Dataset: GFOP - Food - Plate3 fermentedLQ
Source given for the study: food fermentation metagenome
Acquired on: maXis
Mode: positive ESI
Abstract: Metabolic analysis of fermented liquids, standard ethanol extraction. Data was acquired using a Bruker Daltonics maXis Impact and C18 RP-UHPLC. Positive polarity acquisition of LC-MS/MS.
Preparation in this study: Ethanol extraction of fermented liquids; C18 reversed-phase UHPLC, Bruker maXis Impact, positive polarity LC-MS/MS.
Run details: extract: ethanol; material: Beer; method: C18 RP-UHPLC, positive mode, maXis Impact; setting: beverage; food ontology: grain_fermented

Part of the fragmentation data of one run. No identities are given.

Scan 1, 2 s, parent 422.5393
{"ms2": [[131.0038,59],[149.0115,100],[167.0237,44],[327.5148,19],[328.4892,19],[376.5152,18]]}

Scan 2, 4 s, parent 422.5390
{"ms2": [[112.9905,22],[119.0029,19],[131.0018,83],[149.0098,100],[167.0221,52],[180.9860,24]]}

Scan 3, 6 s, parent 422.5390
{"ms2": [[130.9990,96],[149.0107,100],[167.0228,48],[297.4888,35],[307.4957,25],[317.4936,26],[327.4966,25],[376.5111,39]]}

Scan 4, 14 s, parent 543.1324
{"ms2": [[118.0855,3],[152.0576,2],[198.1095,2],[203.0535,3],[205.0690,2],[256.0808,2],[297.1435,2],[365.0333,1],[365.1056,43],[366.1106,6],[522.2258,2],[540.2274,5],[541.2316,2],[543.1320,100]]}

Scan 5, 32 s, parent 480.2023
{"ms2": [[120.0808,100],[121.0840,12],[149.0595,12],[166.0860,95],[167.0902,11]]}

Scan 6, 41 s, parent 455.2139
{"ms2": [[119.0504,5],[123.0429,8],[127.0991,4],[139.0383,52],[140.0421,5],[147.0442,100],[147.1256,11],[148.0492,14],[166.0539,5],[186.0932,6],[207.0639,10],[216.0971,5],[259.1082,11],[275.1485,12],[276.1378,13],[277.1361,4],[291.0879,17],[293.1591,18],[435.1893,5],[437.2010,12],[438.2126,4],[455.2141,57]]}

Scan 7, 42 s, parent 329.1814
{"ms2": [[105.0336,24],[116.0699,18],[129.1024,10],[132.0814,4],[149.0594,100],[173.0910,16]]}

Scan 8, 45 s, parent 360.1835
{"ms2": [[86.0962,17],[105.0337,79],[106.0367,5],[115.0512,8],[129.1042,7],[132.1006,16],[143.1175,10],[148.0579,5],[156.0728,5],[159.1121,8],[163.0445,6],[163.0749,100],[164.0788,12],[172.0694,6],[185.1653,6],[189.1240,13],[229.0966,7]]}

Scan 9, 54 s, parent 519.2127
{"ms2": [[146.0596,11],[159.0917,6],[188.0705,100],[189.0747,14],[205.0970,23],[206.1001,4]]}

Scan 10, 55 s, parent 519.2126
{"ms2": [[146.0595,11],[159.0920,3],[188.0703,100],[189.0742,12],[205.0965,28]]}

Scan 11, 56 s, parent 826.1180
{"ms2": [[188.0704,23],[189.0739,4],[205.0975,16],[622.0290,100],[623.0317,15]]}

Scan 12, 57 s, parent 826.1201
{"ms2": [[188.0704,25],[189.0754,4],[205.0966,14],[622.0280,100],[623.0317,16]]}

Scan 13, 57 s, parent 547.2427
{"ms2": [[146.0597,12],[188.0708,100],[189.0744,14],[205.0969,28],[337.1036,13]]}

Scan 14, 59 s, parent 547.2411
{"ms2": [[146.0607,14],[188.0706,100],[189.0739,10],[202.0842,4],[205.0982,27],[206.1034,5],[233.0788,4],[301.1181,5],[337.1049,45],[338.1030,3]]}

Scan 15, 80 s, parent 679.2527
{"ms2": [[337.1047,50],[338.1114,11],[339.1041,3],[365.1360,100],[366.1399,22],[367.1390,4],[622.0317,9]]}

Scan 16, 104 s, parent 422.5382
{"ms2": [[107.0508,29],[131.0018,84],[149.0110,100],[159.0768,29],[165.0552,30],[167.0222,46]]}

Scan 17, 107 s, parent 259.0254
{"ms2": [[98.9771,7],[112.9871,5],[131.0015,34],[142.0661,13],[145.0755,12],[149.0117,31],[167.0223,17],[170.0596,100],[171.0625,11],[188.0703,29],[214.1213,9],[242.1192,5]]}

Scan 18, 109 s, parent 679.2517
{"ms2": [[337.1056,54],[338.1053,10],[339.1114,4],[365.1360,100],[366.1390,27],[622.0311,7]]}

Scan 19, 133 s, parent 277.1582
{"ms2": [[86.0972,25],[110.0717,100],[111.0750,7],[143.1169,12],[151.0340,5],[166.0616,6],[207.0887,7],[223.1543,5],[233.1372,5],[251.1479,10],[252.1060,8],[253.0908,8]]}

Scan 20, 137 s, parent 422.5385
{"ms2": [[98.9759,19],[131.0011,100],[149.0142,51],[167.0229,55]]}

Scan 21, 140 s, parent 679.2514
{"ms2": [[337.1034,49],[338.1089,16],[365.1352,100],[366.1397,21],[367.1433,3],[622.0268,9]]}

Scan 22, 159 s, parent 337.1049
{"ms2": [[118.0647,5],[120.0817,7],[131.0020,5],[138.0598,5],[144.0803,8],[146.0607,11],[147.0630,10],[149.0103,10],[167.0223,8],[177.0568,7],[188.0709,12],[189.0767,15],[207.0652,5],[263.0110,5],[337.1057,100]]}

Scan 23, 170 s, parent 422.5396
{"ms2": [[112.9921,36],[131.0025,95],[147.0432,68],[149.0112,100],[165.0565,47],[167.0287,31],[170.0971,33],[261.1239,22],[264.1263,41],[317.1024,25]]}

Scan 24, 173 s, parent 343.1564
{"ms2": [[72.0801,7],[105.0336,87],[106.0357,6],[120.0814,6],[163.0756,100],[164.0759,6],[187.1076,18],[198.0764,6]]}

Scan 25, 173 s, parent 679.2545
{"ms2": [[337.1056,65],[338.1068,13],[365.1373,100],[366.1410,27],[367.1407,5],[581.3182,4]]}

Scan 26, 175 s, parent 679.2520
{"ms2": [[337.1052,56],[338.1114,12],[365.1375,100],[366.1405,29],[367.1425,4],[474.2085,4]]}

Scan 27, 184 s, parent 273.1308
{"ms2": [[105.0340,6],[116.0477,5],[118.0639,8],[129.0702,10],[130.0647,7],[131.0838,6],[156.0801,42],[159.0927,16],[168.0830,8],[182.0965,8],[183.0838,5],[184.0750,100],[185.0782,11],[185.1069,6],[194.0584,6],[198.0551,5],[202.0853,35],[209.1077,26],[212.0686,8],[240.0647,10],[255.1158,11]]}

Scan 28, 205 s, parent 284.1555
{"ms2": [[114.1039,7],[130.0996,6],[143.0502,4],[147.1230,66],[155.0938,5],[171.0453,14],[173.1033,16],[191.0860,5],[197.0981,5],[207.0792,27],[208.0899,4],[218.0748,8],[219.0800,18],[235.0756,47],[236.0806,6],[237.0913,23],[247.0753,27],[248.0803,5],[263.0701,100],[264.0705,18],[265.0855,59],[266.0919,7]]}

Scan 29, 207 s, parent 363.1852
{"ms2": [[98.0608,21],[131.1281,21],[136.0743,19],[157.1080,34],[204.0970,24],[235.0753,16],[239.1500,40],[256.1758,22],[263.0721,18],[267.1018,21],[275.1721,39],[277.0871,21],[278.0586,42],[291.1645,18],[293.0820,98],[294.0825,20],[295.0956,100],[296.0985,16],[301.1493,20],[321.0754,82],[322.0808,20],[363.1824,39]]}

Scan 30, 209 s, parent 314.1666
{"ms2": [[105.0337,37],[110.0719,7],[147.1237,10],[149.0596,100],[150.0630,9],[173.1021,6],[201.0557,4],[265.0856,5],[293.0822,5],[307.0980,6],[308.0691,10]]}

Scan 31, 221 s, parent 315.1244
{"ms2": [[105.0342,31],[120.0812,12],[149.0592,100],[150.0630,11],[283.1057,3]]}

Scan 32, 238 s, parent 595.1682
{"ms2": [[110.0768,4],[116.0719,6],[120.0801,9],[127.0415,6],[156.0772,5],[177.0530,4],[213.1245,5],[255.1255,4],[287.0560,100],[288.0624,18],[337.1019,11],[338.1090,7],[365.1381,4],[366.1379,4],[413.1898,5],[593.2715,6]]}

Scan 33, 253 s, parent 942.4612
{"ms2": [[86.0971,33],[115.0873,19],[143.0809,47],[173.1294,31],[187.1446,19],[212.1036,43],[230.1139,100],[233.1287,53],[261.1237,42],[297.1915,39],[300.1217,15],[315.2043,40],[325.1854,56],[343.1956,26],[344.1590,42],[362.1728,54],[457.2449,13],[475.2529,13],[828.3920,18],[936.4523,22],[936.7826,18],[942.4622,77]]}

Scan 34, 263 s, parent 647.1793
{"ms2": [[149.0594,7],[333.0627,18],[334.0698,3],[337.1050,100],[338.1076,15]]}

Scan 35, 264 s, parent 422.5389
{"ms2": [[131.0029,100],[149.0113,44],[149.0566,19],[167.0221,30],[180.9897,20],[402.2606,17]]}

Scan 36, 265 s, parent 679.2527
{"ms2": [[337.1034,40],[338.1102,7],[365.1356,100],[366.1405,27],[367.1444,5],[677.3637,62]]}

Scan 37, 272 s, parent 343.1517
{"ms2": [[105.0342,100],[106.0370,12],[163.0746,92],[164.0801,11],[195.0148,5]]}

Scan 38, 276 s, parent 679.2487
{"ms2": [[337.1050,57],[338.1093,10],[365.1363,100],[366.1400,28],[367.1445,4],[677.3267,5]]}

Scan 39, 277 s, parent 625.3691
{"ms2": [[477.9898,5],[540.0059,11],[558.0146,4],[622.0287,100],[623.0322,26]]}

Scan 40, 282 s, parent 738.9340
{"ms2": [[117.1029,7],[200.1395,12],[211.1050,15],[228.1344,100],[229.1407,12],[235.1182,13],[245.1255,6],[327.2068,25],[337.1086,17],[339.1689,11],[341.2148,9],[344.1955,9],[344.2307,9],[356.1899,8],[429.2743,8],[455.2626,14],[456.2647,6],[481.2550,18],[550.3298,10],[566.3398,11],[568.3394,10],[644.0069,24]]}

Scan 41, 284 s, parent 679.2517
{"ms2": [[213.1269,7],[337.1043,53],[338.1086,13],[365.1360,100],[366.1390,23]]}

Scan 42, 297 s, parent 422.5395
{"ms2": [[131.0020,100],[149.0119,86],[167.0229,48],[180.9889,29],[245.9311,17],[331.9575,19],[345.1194,30],[393.9684,15],[401.1510,18]]}

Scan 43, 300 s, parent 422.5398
{"ms2": [[112.9897,32],[130.9987,65],[149.0132,100],[152.9992,23],[167.0249,67],[180.9902,39],[393.9654,31]]}

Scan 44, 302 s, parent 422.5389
{"ms2": [[131.0023,83],[149.0121,100],[162.9778,24],[167.0241,38],[292.9335,24],[345.1295,26]]}

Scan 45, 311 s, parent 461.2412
{"ms2": [[132.1031,3],[229.0752,4],[247.0865,5],[259.1240,6],[269.1060,16],[287.1156,21],[333.1730,3],[351.1835,19],[352.1875,6],[369.1950,46],[370.1972,10],[387.2059,100],[388.2080,23],[389.2089,3]]}

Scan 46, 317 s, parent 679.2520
{"ms2": [[337.1040,58],[338.1111,9],[365.1360,100],[366.1417,26],[367.1429,3]]}

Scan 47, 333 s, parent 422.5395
{"ms2": [[131.0017,83],[149.0127,100],[167.0202,28],[180.9917,22],[393.9599,14],[411.9780,14],[413.9827,14]]}

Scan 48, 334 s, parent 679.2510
{"ms2": [[337.1054,51],[338.1074,8],[365.1362,100],[366.1389,26],[367.1429,5]]}

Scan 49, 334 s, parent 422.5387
{"ms2": [[120.9790,13],[131.0008,100],[149.0117,77],[153.0018,15],[167.0228,32],[180.9906,20],[351.9625,16],[393.9706,12],[413.9833,12]]}

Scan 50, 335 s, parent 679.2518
{"ms2": [[337.1042,59],[338.1088,12],[364.1758,3],[365.1361,100],[365.2680,5],[366.1390,24],[367.1469,4],[622.0301,3]]}

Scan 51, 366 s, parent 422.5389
{"ms2": [[112.9921,11],[131.0013,100],[149.0109,72],[167.0252,39],[180.9909,14],[291.9392,15],[395.9747,11]]}

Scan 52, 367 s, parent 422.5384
{"ms2": [[131.0011,94],[149.0122,100],[167.0194,17],[373.9551,14],[393.9790,17],[415.9698,24]]}

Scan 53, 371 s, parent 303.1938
{"ms2": [[107.0498,12],[149.0085,4],[156.0801,6],[181.0484,19],[197.0809,7],[234.1188,12],[303.1937,100]]}

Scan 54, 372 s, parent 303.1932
{"ms2": [[147.0461,5],[149.0108,7],[181.0488,43],[234.1213,20],[303.1919,100]]}

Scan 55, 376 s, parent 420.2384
{"ms2": [[131.0014,95],[149.0141,100],[167.0244,42],[184.0950,56],[259.1305,25],[318.1818,18],[402.2318,27]]}

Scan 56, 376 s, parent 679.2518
{"ms2": [[337.1039,58],[338.1080,12],[339.1135,6],[365.1362,100],[366.1390,24],[437.1901,4],[438.1944,3]]}

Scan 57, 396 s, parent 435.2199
{"ms2": [[98.9759,4],[179.0351,4],[191.0335,100],[192.0368,13],[205.0538,5],[233.0789,11],[237.0213,47],[238.0168,4],[247.0957,36],[248.1055,6],[293.0853,7],[304.1654,7],[311.1642,4]]}

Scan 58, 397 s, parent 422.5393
{"ms2": [[56.9683,15],[98.9758,15],[112.9903,19],[131.0010,100],[149.0128,67],[150.0146,18],[167.0230,46],[180.9868,14],[329.9518,13]]}

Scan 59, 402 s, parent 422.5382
{"ms2": [[112.9916,33],[131.0021,62],[149.0122,100],[167.0232,35],[180.9922,19],[215.0198,14]]}

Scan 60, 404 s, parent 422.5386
{"ms2": [[112.9898,14],[131.0024,100],[149.0123,61],[152.9953,16],[167.0232,44],[180.9887,14],[273.1503,12]]}

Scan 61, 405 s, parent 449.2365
{"ms2": [[177.0202,4],[193.0495,5],[205.0492,100],[206.0508,13],[261.1120,94],[262.1139,17],[263.1189,3],[289.1476,3],[405.1609,5],[423.1696,7]]}

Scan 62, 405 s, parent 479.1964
{"ms2": [[259.0460,11],[275.0445,11],[291.0913,11],[309.1000,17],[325.1009,8],[326.1049,10],[327.1121,31],[337.0963,13],[343.1085,21],[345.1255,8],[354.1036,11],[359.1533,8],[369.1384,17],[387.1510,41],[388.1483,18],[395.1757,19],[405.1595,100],[406.1622,28],[423.1712,89],[424.1764,26],[441.1790,21],[461.1858,8]]}

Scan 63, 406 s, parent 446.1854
{"ms2": [[193.0523,3],[205.0491,100],[206.0520,13],[248.0988,4],[257.0350,8],[261.1112,69],[262.1151,8],[289.1427,9],[326.1067,3],[343.1062,4],[354.1034,8],[369.1397,6],[387.1452,11],[388.1586,4],[405.1612,12],[406.1659,4],[423.1695,18],[424.1730,5],[441.1798,6]]}
